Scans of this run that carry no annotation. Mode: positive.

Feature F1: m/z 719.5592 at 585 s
      m/z       I %
===================
  716.476        17
  554.913        31
  541.920        35
  541.414        60
  376.779        62
  376.272       100
  363.264        22
  339.226        25
  231.137        20
  184.074        30

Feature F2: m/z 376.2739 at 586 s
      m/z       I %
===================
  376.274       100
  357.234        13
  339.221        33
  321.209         7
  265.252         9
  247.242         5
  223.048         5
  149.013        11
  121.101         5
  112.028         6

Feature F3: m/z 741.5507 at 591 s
      m/z       I %
===================
  564.406        39
  563.906        73
  563.410       100
  413.215        78
  411.219        43
  385.761        46
  385.263        73
  381.286        33
  380.278        35
  265.252        87

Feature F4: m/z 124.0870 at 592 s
      m/z       I %
===================
  124.085       100
   78.032         6

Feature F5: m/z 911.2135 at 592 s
      m/z       I %
===================
  555.420        17
  554.922        38
  554.422        60
  377.276        14
  376.777        48
  376.274       100
  357.229         7
  339.220        22
  244.153         7
  223.052         6

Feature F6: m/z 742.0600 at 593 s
      m/z       I %
===================
  564.412        70
  563.909        78
  563.411        94
  415.212        47
  413.219        71
  411.220        42
  386.260        60
  385.259       100
  384.263        43
  339.290        47

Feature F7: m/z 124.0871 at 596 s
      m/z       I %
===================
  124.089       100
  124.040        32
  123.094        27

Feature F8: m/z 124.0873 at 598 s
      m/z       I %
===================
  124.087       100
   97.080         4

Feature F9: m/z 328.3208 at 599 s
      m/z       I %
===================
  328.316       100
  326.388        12
  326.273        10
  311.291        15
  286.310        19
  199.167        11
  191.003        15
  187.099        13
  109.096        13
   95.086        20

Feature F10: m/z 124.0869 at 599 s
      m/z       I %
===================
  124.087       100
  107.061         4

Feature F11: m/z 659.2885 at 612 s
      m/z       I %
===================
  659.286       100
  657.539        21
  657.492         7
  657.404         5
  656.443         7
  588.667         4
  543.260         3
  485.359         5
  447.326         3
  317.241         3

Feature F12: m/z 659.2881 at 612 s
      m/z       I %
===================
  659.286       100
  657.543        12
  657.475         9
  656.459         3
  655.526         2
  611.481         4
  400.784         2
  345.208         2
  250.181         2
  185.135         2

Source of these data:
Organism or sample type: Mus musculus
MS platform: maXis
This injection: time: 6 months; health: NASH, obesity, ABX; antibiotics: ampicillin, vancomycin, neomycin, metronidazole; material: feces; strain: C57Bl/6; method: reverse phase C18, ESI positive, maXis Impact HD; treatment: high-fat diet; extract: ethanol-water (9:1)
Dataset: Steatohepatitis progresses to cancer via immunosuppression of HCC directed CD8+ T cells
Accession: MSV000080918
